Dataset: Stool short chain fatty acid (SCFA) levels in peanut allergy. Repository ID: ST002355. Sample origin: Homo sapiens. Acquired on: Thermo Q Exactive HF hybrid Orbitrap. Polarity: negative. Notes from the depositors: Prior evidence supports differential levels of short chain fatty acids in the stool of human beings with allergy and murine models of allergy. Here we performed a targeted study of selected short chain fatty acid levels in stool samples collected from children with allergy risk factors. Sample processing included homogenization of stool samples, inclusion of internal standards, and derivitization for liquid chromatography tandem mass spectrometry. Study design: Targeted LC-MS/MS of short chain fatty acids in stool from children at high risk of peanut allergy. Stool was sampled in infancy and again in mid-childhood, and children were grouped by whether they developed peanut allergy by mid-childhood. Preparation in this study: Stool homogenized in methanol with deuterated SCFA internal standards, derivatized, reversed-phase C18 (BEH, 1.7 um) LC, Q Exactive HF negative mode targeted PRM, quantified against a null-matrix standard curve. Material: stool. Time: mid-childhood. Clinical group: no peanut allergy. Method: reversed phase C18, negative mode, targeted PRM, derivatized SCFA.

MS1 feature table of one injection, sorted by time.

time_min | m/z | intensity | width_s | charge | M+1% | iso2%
5.84 | 226.900 | 6.8e3 | 23 | - | - | -
5.84 | 158.892 | 6.5e3 | 28 | - | - | -
5.84 | 202.960 | 6.5e3 | 11 | - | - | -
5.84 | 219.931 | 6.0e3 | 4 | - | - | -
5.85 | 296.890 | 1.4e4 | 68 | - | - | -
5.85 | 182.921 | 1.0e4 | 4 | - | - | -
5.85 | 277.094 | 8.8e3 | 3 | - | - | -
5.85 | 159.964 | 7.7e3 | 32 | - | - | -
5.85 | 369.861 | 7.4e3 | 3 | - | - | -
5.85 | 325.907 | 8.1e3 | 65 | - | - | -
5.85 | 227.053 | 8.0e3 | 19 | - | - | -
5.85 | 249.935 | 7.9e3 | 63 | - | - | -
5.85 | 265.928 | 7.4e3 | 36 | - | - | -
5.85 | 309.857 | 7.2e3 | 55 | - | - | -
5.86 | 282.073 | 2.2e4 | 4 | - | - | -
5.86 | 351.901 | 8.5e3 | 11 | - | - | -
5.86 | 208.036 | 7.8e3 | 4 | - | - | -
5.86 | 170.870 | 7.8e3 | 49 | - | - | -
5.86 | 172.929 | 6.0e3 | 3 | - | - | -
5.86 | 345.864 | 5.8e3 | 3 | - | - | -
5.86 | 314.924 | 5.6e3 | 3 | - | - | -
5.86 | 358.861 | 5.4e3 | 6 | - | - | -
5.86 | 363.870 | 8.3e3 | 24 | - | - | -
5.86 | 218.934 | 7.4e3 | 62 | - | - | -
5.87 | 174.914 | 1.5e4 | 4 | - | - | -
5.87 | 388.874 | 6.6e3 | 11 | - | - | -
5.87 | 207.877 | 5.2e3 | 3 | - | - | -
5.88 | 235.861 | 1.0e4 | 4 | - | - | -
5.88 | 264.929 | 6.8e3 | 47 | - | - | -
5.88 | 390.875 | 5.9e3 | 7 | - | - | -
5.88 | 342.825 | 5.5e3 | 4 | - | - | -
5.88 | 250.145 | 1.5e4 | 68 | - | - | -
5.88 | 168.948 | 5.6e3 | 1 | - | - | -
5.88 | 273.924 | 5.6e3 | 2 | - | - | -
5.88 | 411.855 | 5.5e3 | 4 | - | - | -
5.88 | 427.859 | 1.1e4 | 27 | - | - | -
5.88 | 287.906 | 9.3e3 | 65 | - | - | -
5.89 | 160.914 | 7.7e3 | 5 | - | - | -
5.89 | 165.930 | 6.0e3 | 1 | - | - | -
5.89 | 350.859 | 5.9e3 | 25 | - | - | -
5.89 | 239.092 | 6.0e3 | 5 | - | - | -
5.90 | 249.919 | 6.7e3 | 13 | - | - | -
5.90 | 367.907 | 5.2e3 | 6 | - | - | -
5.90 | 252.099 | 7.3e3 | 3 | - | - | -
5.91 | 174.915 | 9.7e3 | 1 | - | - | -
5.91 | 197.027 | 7.4e3 | 1 | - | - | -
5.91 | 235.863 | 7.1e3 | 1 | - | - | -
5.91 | 263.889 | 5.3e3 | 4 | - | - | -
5.92 | 187.941 | 7.5e3 | 64 | - | - | -
5.92 | 196.885 | 6.0e3 | 7 | - | - | -
5.92 | 295.905 | 5.0e3 | 3 | - | - | -
5.92 | 265.031 | 1.1e4 | 66 | - | - | -
5.92 | 168.948 | 8.2e3 | 5 | - | - | -
5.92 | 411.894 | 7.6e3 | 59 | - | - | -
5.92 | 256.895 | 7.4e3 | 13 | - | - | -
5.92 | 189.870 | 7.0e3 | 43 | - | - | -
5.92 | 216.013 | 6.1e3 | 2 | - | - | -
5.92 | 324.859 | 5.8e3 | 8 | - | - | -
5.92 | 163.039 | 5.8e3 | 8 | - | - | -
5.92 | 268.921 | 5.3e3 | 5 | - | - | -
5.92 | 236.912 | 5.0e3 | 4 | - | - | -
5.93 | 388.892 | 9.5e3 | 32 | - | - | -
5.93 | 180.929 | 8.5e3 | 4 | - | - | -
5.93 | 160.914 | 7.3e3 | 2 | - | - | -
5.93 | 229.937 | 5.5e3 | 2 | - | - | -
5.93 | 159.886 | 5.5e3 | 6 | - | - | -
5.93 | 433.837 | 5.3e3 | 5 | - | - | -
5.93 | 160.841 | 1.0e4 | 62 | - | - | -
5.93 | 242.875 | 6.0e3 | 2 | - | - | -
5.93 | 296.948 | 5.3e3 | 7 | - | - | -
5.93 | 383.852 | 5.1e3 | 4 | - | - | -
5.93 | 153.932 | 5.1e3 | 3 | - | - | -
5.93 | 369.861 | 6.9e3 | 59 | - | - | -
5.93 | 171.831 | 6.4e3 | 8 | - | - | -
5.93 | 201.113 | 6.3e3 | 5 | - | - | -
5.93 | 292.105 | 5.7e3 | 3 | - | - | -
5.93 | 181.931 | 5.6e3 | 6 | - | - | -
5.94 | 468.897 | 7.1e3 | 7 | - | - | -
5.94 | 301.935 | 6.4e3 | 37 | - | - | -
5.94 | 239.897 | 5.1e3 | 4 | - | - | -
5.94 | 283.947 | 5.2e3 | 2 | - | - | -
5.95 | 180.912 | 6.7e3 | 7 | - | - | -
5.95 | 202.918 | 5.8e3 | 14 | - | - | -
5.95 | 355.856 | 5.5e3 | 5 | - | - | -
5.95 | 164.035 | 5.5e3 | 2 | - | - | -
5.96 | 209.833 | 1.9e4 | 62 | - | - | -
5.96 | 257.819 | 1.3e4 | 61 | - | - | -
5.96 | 162.838 | 1.0e4 | 65 | - | - | -
5.96 | 197.807 | 6.2e3 | 14 | - | - | -
5.96 | 216.909 | 5.6e3 | 5 | - | - | -
5.96 | 247.924 | 2.2e4 | 66 | - | - | -
5.96 | 180.930 | 9.5e3 | 4 | - | - | -
5.96 | 236.936 | 7.4e3 | 13 | - | - | -
5.97 | 293.089 | 9.3e3 | 3 | - | - | -
5.97 | 197.027 | 5.1e3 | 2 | - | - | -
5.97 | 355.894 | 5.0e3 | 6 | - | - | -
5.97 | 370.887 | 1.2e4 | 68 | - | - | -
5.97 | 219.862 | 6.7e3 | 15 | - | - | -
5.97 | 225.002 | 5.8e3 | 6 | - | - | -
5.97 | 360.858 | 5.6e3 | 6 | - | - | -
5.98 | 200.997 | 1.6e4 | 3 | - | - | -
5.98 | 186.939 | 6.1e3 | 17 | - | - | -
5.98 | 296.053 | 5.5e3 | 2 | - | - | -
5.98 | 358.861 | 5.5e3 | 8 | - | - | -
5.98 | 235.861 | 1.0e4 | 7 | - | - | -
5.98 | 180.812 | 6.5e3 | 6 | - | - | -
5.98 | 463.896 | 5.1e3 | 7 | - | - | -
5.99 | 174.914 | 1.5e4 | 3 | - | - | -
5.99 | 345.902 | 5.7e3 | 12 | - | - | -
5.99 | 312.885 | 5.2e3 | 2 | - | - | -
6.00 | 316.897 | 8.7e3 | 65 | - | - | -
6.00 | 239.129 | 7.5e3 | 25 | - | - | -
6.00 | 207.051 | 6.1e3 | 19 | - | - | -
6.00 | 292.871 | 8.4e3 | 45 | - | - | -
6.00 | 160.914 | 7.9e3 | 4 | - | - | -
6.00 | 196.894 | 7.6e3 | 13 | - | - | -
6.00 | 391.897 | 5.7e3 | 5 | - | - | -
6.01 | 198.922 | 1.2e4 | 65 | - | - | -
6.01 | 168.919 | 5.9e3 | 10 | - | - | -
6.01 | 182.921 | 7.1e3 | 3 | - | - | -
6.01 | 204.956 | 6.3e3 | 5 | - | - | -
6.01 | 284.886 | 5.3e3 | 6 | - | - | -
6.01 | 238.871 | 5.2e3 | 2 | - | - | -
6.02 | 180.929 | 9.3e3 | 4 | - | - | -
6.02 | 235.992 | 8.8e3 | 3 | - | - | -
6.02 | 171.831 | 7.7e3 | 5 | - | - | -
6.02 | 268.921 | 6.7e3 | 4 | - | - | -
6.02 | 197.027 | 5.1e3 | 1 | - | - | -
6.02 | 320.891 | 5.0e3 | 6 | - | - | -
6.02 | 160.914 | 8.3e3 | 4 | - | - | -
6.02 | 168.948 | 7.7e3 | 5 | - | - | -
6.02 | 231.863 | 5.3e3 | 3 | - | - | -
6.03 | 265.890 | 2.1e4 | 67 | - | - | -
6.03 | 345.864 | 6.9e3 | 20 | - | - | -
6.03 | 204.892 | 6.0e3 | 14 | - | - | -
6.03 | 194.936 | 5.8e3 | 2 | - | - | -
6.03 | 430.929 | 5.2e3 | 3 | - | - | -
6.03 | 377.867 | 8.2e3 | 59 | - | - | -
6.03 | 184.889 | 6.8e3 | 52 | - | - | -
6.03 | 318.875 | 5.4e3 | 2 | - | - | -
6.03 | 176.900 | 5.3e3 | 4 | - | - | -
6.03 | 231.087 | 5.0e3 | 2 | - | - | -
6.03 | 174.914 | 1.6e4 | 3 | - | - | -
6.03 | 198.073 | 5.6e3 | 2 | - | - | -
6.03 | 207.878 | 5.6e3 | 5 | - | - | -
6.03 | 161.045 | 5.4e3 | 2 | - | - | -
6.04 | 279.955 | 1.1e4 | 63 | - | - | -
6.04 | 151.039 | 1.1e4 | 65 | - | - | -
6.04 | 168.923 | 5.9e3 | 9 | - | - | -
6.04 | 469.913 | 5.2e3 | 1 | - | - | -
6.04 | 463.896 | 5.1e3 | 2 | - | - | -
6.04 | 190.014 | 1.1e4 | 3 | - | - | -
6.04 | 163.039 | 7.6e3 | 49 | - | - | -
6.04 | 291.875 | 6.4e3 | 25 | - | - | -
6.05 | 365.889 | 9.5e3 | 15 | - | - | -
6.05 | 357.084 | 9.0e3 | 3 | - | - | -
6.05 | 242.875 | 5.5e3 | 1 | - | - | -
6.05 | 237.956 | 5.1e3 | 2 | - | - | -
6.05 | 265.131 | 1.1e4 | 2 | - | - | -
6.05 | 493.269 | 6.8e3 | 2 | - | - | -
6.06 | 166.943 | 8.0e3 | 59 | - | - | -
6.06 | 200.129 | 7.2e3 | 59 | - | - | -
6.06 | 314.874 | 5.2e3 | 3 | - | - | -
6.06 | 173.045 | 5.1e3 | 3 | - | - | -
6.06 | 382.066 | 7.1e3 | 2 | - | - | -
6.06 | 164.895 | 6.1e3 | 20 | - | - | -
6.06 | 352.873 | 5.5e3 | 13 | - | - | -
6.07 | 466.069 | 9.1e3 | 4 | - | - | -
6.07 | 388.054 | 6.9e3 | 3 | - | - | -
6.07 | 161.893 | 5.7e3 | 3 | - | - | -
6.07 | 222.052 | 8.3e3 | 3 | - | - | -
6.07 | 383.006 | 7.2e3 | 2 | - | - | -
6.08 | 180.923 | 1.5e4 | 61 | - | - | -
6.08 | 321.069 | 1.4e4 | 5 | - | - | -
6.08 | 180.929 | 9.4e3 | 5 | - | - | -
6.08 | 160.913 | 7.3e3 | 6 | - | - | -
6.08 | 273.924 | 7.0e3 | 19 | - | - | -
6.08 | 180.812 | 6.5e3 | 7 | - | - | -
6.08 | 468.897 | 6.4e3 | 4 | - | - | -
6.08 | 352.077 | 6.1e3 | 2 | - | - | -
6.08 | 411.855 | 5.9e3 | 21 | - | - | -
6.08 | 263.890 | 5.9e3 | 1 | - | - | -
6.08 | 164.035 | 5.2e3 | 3 | - | - | -
6.08 | 207.877 | 5.2e3 | 7 | - | - | -
6.09 | 265.851 | 1.7e4 | 64 | - | - | -
6.09 | 154.990 | 1.5e4 | 70 | - | - | -
6.09 | 261.135 | 9.8e3 | 27 | - | - | -
6.09 | 182.921 | 7.3e3 | 7 | - | - | -
6.10 | 240.994 | 7.5e3 | 3 | - | - | -
6.10 | 295.882 | 6.4e3 | 11 | - | - | -
6.10 | 424.819 | 6.1e3 | 18 | - | - | -
6.10 | 295.905 | 5.2e3 | 10 | - | - | -
6.10 | 162.912 | 7.7e3 | 46 | - | - | -
6.10 | 324.859 | 5.7e3 | 3 | - | - | -
6.10 | 314.082 | 6.9e3 | 2 | - | - | -
6.10 | 296.948 | 5.1e3 | 6 | - | - | -
6.11 | 174.914 | 1.5e4 | 5 | - | - | -
6.11 | 293.885 | 1.9e4 | 65 | - | - | -
6.11 | 235.862 | 1.1e4 | 5 | - | - | -
6.11 | 187.873 | 9.7e3 | 62 | - | - | -
6.11 | 488.829 | 7.8e3 | 53 | - | - | -
6.11 | 196.921 | 7.8e3 | 52 | - | - | -
6.11 | 307.105 | 7.8e3 | 3 | - | - | -
6.11 | 171.831 | 6.8e3 | 4 | - | - | -
6.11 | 389.892 | 6.4e3 | 28 | - | - | -
6.11 | 358.861 | 6.1e3 | 7 | - | - | -
6.11 | 155.070 | 5.7e3 | 3 | - | - | -
6.12 | 266.078 | 1.4e4 | 4 | - | - | -
6.12 | 153.996 | 8.5e3 | 3 | - | - | -
6.12 | 301.941 | 5.6e3 | 2 | - | - | -
6.12 | 398.887 | 5.7e3 | 5 | - | - | -
6.13 | 196.894 | 6.4e3 | 14 | - | - | -
6.13 | 171.019 | 6.1e3 | 2 | - | - | -
6.13 | 190.014 | 5.4e3 | 2 | - | - | -
6.13 | 314.874 | 5.4e3 | 2 | - | - | -
6.14 | 255.822 | 1.3e4 | 62 | - | - | -
6.14 | 283.065 | 1.2e4 | 21 | - | - | -
6.14 | 180.929 | 9.5e3 | 4 | - | - | -
6.14 | 160.914 | 7.8e3 | 8 | - | - | -
6.14 | 168.948 | 7.5e3 | 6 | - | - | -
6.14 | 244.898 | 6.2e3 | 23 | - | - | -
6.14 | 286.912 | 5.9e3 | 3 | - | - | -
6.14 | 207.984 | 5.5e3 | 3 | - | - | -
6.14 | 201.113 | 5.2e3 | 8 | - | - | -
6.14 | 153.932 | 6.2e3 | 16 | - | - | -
6.15 | 389.124 | 1.2e4 | 2 | - | - | -
6.15 | 416.143 | 1.0e4 | 2 | - | - | -
6.15 | 256.895 | 7.4e3 | 10 | - | - | -
6.15 | 249.919 | 6.7e3 | 48 | - | - | -
6.15 | 295.882 | 6.7e3 | 45 | - | - | -
6.15 | 220.924 | 6.5e3 | 13 | - | - | -
6.15 | 272.890 | 5.6e3 | 8 | - | - | -
6.15 | 225.002 | 5.2e3 | 5 | - | - | -
6.15 | 292.909 | 1.4e4 | 66 | - | - | -
6.15 | 320.904 | 1.1e4 | 62 | - | - | -
6.15 | 154.923 | 9.6e3 | 65 | - | - | -
6.15 | 421.135 | 6.3e3 | 2 | - | - | -
6.15 | 391.897 | 5.6e3 | 5 | - | - | -
6.15 | 377.858 | 5.5e3 | 4 | - | - | -
6.15 | 191.931 | 6.9e3 | 6 | - | - | -
6.15 | 171.831 | 6.6e3 | 2 | - | - | -
6.16 | 267.848 | 1.1e4 | 64 | - | - | -
6.16 | 200.919 | 7.3e3 | 63 | - | - | -
6.16 | 154.014 | 2.7e4 | 4 | - | - | -
6.16 | 174.914 | 1.6e4 | 4 | - | - | -
6.16 | 263.150 | 1.1e4 | 39 | - | - | -
6.16 | 235.861 | 9.9e3 | 4 | - | - | -
6.16 | 168.948 | 7.1e3 | 5 | - | - | -
6.16 | 320.891 | 6.1e3 | 3 | - | - | -
6.17 | 387.876 | 6.0e3 | 17 | - | - | -
6.17 | 180.813 | 5.5e3 | 4 | - | - | -
6.17 | 176.900 | 5.4e3 | 2 | - | - | -
6.17 | 314.924 | 5.3e3 | 8 | - | - | -
6.18 | 236.104 | 5.8e3 | 8 | - | - | -
6.18 | 283.947 | 5.7e3 | 3 | - | - | -
6.18 | 242.887 | 5.3e3 | 2 | - | - | -
6.18 | 171.831 | 7.3e3 | 4 | - | - | -
6.18 | 191.930 | 6.5e3 | 5 | - | - | -
6.18 | 242.875 | 5.5e3 | 2 | - | - | -
6.19 | 290.874 | 8.4e3 | 64 | - | - | -
6.19 | 194.937 | 5.7e3 | 7 | - | - | -
6.19 | 181.931 | 5.2e3 | 4 | - | - | -
6.19 | 390.875 | 6.1e3 | 11 | - | - | -
6.19 | 267.924 | 5.5e3 | 3 | - | - | -
6.20 | 344.110 | 1.5e4 | 3 | - | - | -
6.20 | 406.092 | 5.4e3 | 2 | - | - | -
6.20 | 421.011 | 2.5e4 | 3 | - | - | -
6.20 | 356.831 | 7.7e3 | 62 | - | - | -
6.20 | 266.995 | 5.4e3 | 2 | - | - | -
6.20 | 250.916 | 5.1e3 | 6 | - | - | -
6.21 | 241.102 | 1.1e4 | 3 | - | - | -
6.21 | 207.984 | 5.4e3 | 2 | - | - | -
6.21 | 175.060 | 5.1e3 | 4 | - | - | -
6.21 | 180.929 | 8.2e3 | 6 | - | - | -
6.21 | 423.008 | 5.8e3 | 2 | - | - | -
6.23 | 245.103 | 9.4e3 | 42 | - | - | -
6.23 | 295.051 | 8.6e3 | 2 | - | - | -
6.23 | 174.914 | 1.6e4 | 5 | - | - | -
6.23 | 238.083 | 7.8e3 | 2 | - | - | -
6.23 | 180.912 | 6.6e3 | 18 | - | - | -
6.23 | 239.092 | 6.2e3 | 20 | - | - | -
6.23 | 190.014 | 5.3e3 | 2 | - | - | -
6.23 | 160.914 | 7.9e3 | 6 | - | - | -
6.23 | 157.086 | 7.3e3 | 62 | - | - | -
6.23 | 207.877 | 5.2e3 | 3 | - | - | -
6.23 | 197.081 | 5.2e3 | 3 | - | - | -
6.24 | 187.934 | 1.2e4 | 65 | - | - | -
6.24 | 196.885 | 6.7e3 | 20 | - | - | -
6.24 | 272.890 | 5.1e3 | 7 | - | - | -
6.24 | 399.920 | 1.2e4 | 36 | - | - | -
6.24 | 267.909 | 9.3e3 | 64 | - | - | -
6.24 | 164.895 | 6.9e3 | 10 | - | - | -
6.24 | 314.874 | 5.2e3 | 4 | - | - | -
6.24 | 430.861 | 5.1e3 | 3 | - | - | -
6.25 | 180.812 | 7.2e3 | 14 | - | - | -
6.25 | 191.930 | 6.4e3 | 13 | - | - | -
6.25 | 172.830 | 6.1e3 | 16 | - | - | -
6.25 | 202.961 | 5.9e3 | 36 | - | - | -
6.25 | 203.844 | 5.7e3 | 4 | - | - | -
6.25 | 161.893 | 5.3e3 | 13 | - | - | -
6.25 | 354.967 | 9.3e3 | 2 | - | - | -
6.25 | 171.831 | 6.7e3 | 3 | - | - | -
6.25 | 185.915 | 6.2e3 | 14 | - | - | -
6.25 | 387.876 | 5.5e3 | 6 | - | - | -
6.25 | 165.930 | 5.4e3 | 7 | - | - | -
6.25 | 286.912 | 5.1e3 | 3 | - | - | -
6.26 | 320.064 | 2.6e4 | 3 | - | - | -
6.26 | 356.965 | 5.3e3 | 2 | - | - | -
6.26 | 357.954 | 1.1e4 | 3 | - | - | -
6.26 | 348.132 | 7.6e3 | 3 | - | - | -
6.26 | 388.874 | 6.2e3 | 5 | - | - | -
6.26 | 197.807 | 5.8e3 | 10 | - | - | -
6.27 | 325.056 | 1.4e4 | 3 | - | - | -
6.27 | 255.922 | 1.3e4 | 65 | - | - | -
6.27 | 160.914 | 8.9e3 | 3 | - | - | -
6.27 | 242.875 | 5.5e3 | 3 | - | - | -
6.27 | 283.947 | 5.2e3 | 3 | - | - | -
6.27 | 385.939 | 5.1e3 | 4 | - | - | -
6.28 | 179.981 | 6.9e3 | 45 | - | - | -
6.29 | 231.124 | 7.6e3 | 28 | - | - | -
6.29 | 362.903 | 7.3e3 | 24 | - | - | -
6.29 | 171.019 | 5.7e3 | 4 | - | - | -
6.30 | 265.911 | 1.7e4 | 65 | - | - | -
6.30 | 240.911 | 1.5e4 | 50 | - | - | -
6.30 | 180.929 | 8.5e3 | 7 | - | - | -
6.30 | 191.931 | 6.4e3 | 14 | - | - | -
6.30 | 153.932 | 5.6e3 | 5 | - | - | -
6.30 | 433.837 | 5.1e3 | 7 | - | - | -
6.30 | 261.893 | 7.8e3 | 61 | - | - | -
6.30 | 302.079 | 6.3e3 | 3 | - | - | -
6.30 | 158.892 | 5.9e3 | 2 | - | - | -
6.30 | 367.907 | 5.1e3 | 3 | - | - | -
6.30 | 231.871 | 5.1e3 | 7 | - | - | -
6.31 | 235.861 | 1.0e4 | 11 | - | - | -
6.31 | 345.902 | 5.9e3 | 14 | - | - | -
6.31 | 159.886 | 5.9e3 | 12 | - | - | -
6.31 | 207.877 | 5.5e3 | 2 | - | - | -
6.31 | 267.924 | 5.1e3 | 7 | - | - | -
6.31 | 174.914 | 1.6e4 | 5 | - | - | -
6.31 | 278.115 | 9.5e3 | 2 | - | - | -
6.31 | 201.113 | 5.6e3 | 4 | - | - | -
6.31 | 335.897 | 5.6e3 | 2 | - | - | -
6.32 | 294.129 | 2.4e4 | 3 | - | - | -
6.32 | 322.152 | 7.0e3 | 2 | - | - | -
6.32 | 172.982 | 5.4e3 | 6 | - | - | -
6.32 | 226.110 | 5.4e3 | 2 | - | - | -
6.33 | 320.118 | 1.1e4 | 3 | - | - | -
6.33 | 160.914 | 7.1e3 | 3 | - | - | -
6.33 | 217.108 | 7.0e3 | 34 | - | - | -
6.33 | 291.110 | 6.3e3 | 5 | - | - | -
6.33 | 352.129 | 5.4e3 | 1 | - | - | -
6.33 | 347.137 | 2.4e4 | 3 | - | - | -
6.33 | 242.875 | 5.1e3 | 3 | - | - | -
6.34 | 287.079 | 1.3e4 | 3 | - | - | -
6.34 | 171.831 | 6.9e3 | 4 | - | - | -
6.34 | 237.924 | 5.7e3 | 14 | - | - | -
6.34 | 382.193 | 9.5e3 | 2 | - | - | -
6.34 | 344.110 | 6.1e3 | 2 | - | - | -
6.34 | 168.948 | 9.9e3 | 12 | - | - | -
6.35 | 197.923 | 2.0e4 | 65 | - | - | -
6.35 | 199.002 | 5.5e3 | 8 | - | - | -
6.35 | 273.924 | 8.1e3 | 14 | - | - | -
6.35 | 256.895 | 7.7e3 | 8 | - | - | -
6.35 | 208.036 | 7.5e3 | 2 | - | - | -
6.35 | 378.964 | 7.2e3 | 2 | - | - | -
6.36 | 358.861 | 6.1e3 | 12 | - | - | -
6.36 | 250.047 | 2.1e4 | 3 | - | - | -
6.36 | 279.110 | 1.5e4 | 3 | - | - | -
6.36 | 182.921 | 8.2e3 | 44 | - | - | -
6.36 | 345.069 | 7.9e3 | 3 | - | - | -
6.36 | 391.897 | 7.7e3 | 24 | - | - | -
6.36 | 171.831 | 7.2e3 | 2 | - | - | -
6.36 | 259.910 | 5.5e3 | 19 | - | - | -
6.36 | 176.900 | 5.5e3 | 3 | - | - | -
6.36 | 244.939 | 5.0e3 | 5 | - | - | -
6.37 | 350.061 | 1.2e4 | 3 | - | - | -
6.37 | 362.184 | 8.7e3 | 2 | - | - | -
6.37 | 171.019 | 6.7e3 | 2 | - | - | -
6.37 | 401.885 | 5.5e3 | 4 | - | - | -
6.37 | 160.915 | 8.2e3 | 3 | - | - | -
6.37 | 172.069 | 7.1e3 | 50 | - | - | -
6.37 | 180.912 | 5.0e3 | 4 | - | - | -
6.38 | 421.047 | 6.6e3 | 2 | - | - | -
6.38 | 171.831 | 8.0e3 | 3 | - | - | -
6.38 | 207.984 | 5.5e3 | 4 | - | - | -
6.38 | 207.051 | 6.4e3 | 12 | - | - | -
6.38 | 201.113 | 5.1e3 | 4 | - | - | -
6.39 | 180.929 | 8.5e3 | 15 | - | - | -
6.39 | 312.140 | 6.8e3 | 4 | - | - | -
6.39 | 291.875 | 6.6e3 | 13 | - | - | -
6.39 | 463.896 | 6.6e3 | 17 | - | - | -
6.39 | 168.923 | 5.3e3 | 3 | - | - | -
6.39 | 174.085 | 5.3e3 | 4 | - | - | -
6.39 | 226.900 | 5.0e3 | 2 | - | - | -
6.39 | 266.078 | 7.6e3 | 3 | - | - | -
6.39 | 345.902 | 6.7e3 | 2 | - | - | -
6.39 | 266.910 | 6.5e3 | 10 | - | - | -
6.39 | 172.929 | 5.9e3 | 8 | - | - | -
6.39 | 202.918 | 5.6e3 | 31 | - | - | -
6.40 | 181.931 | 6.0e3 | 11 | - | - | -
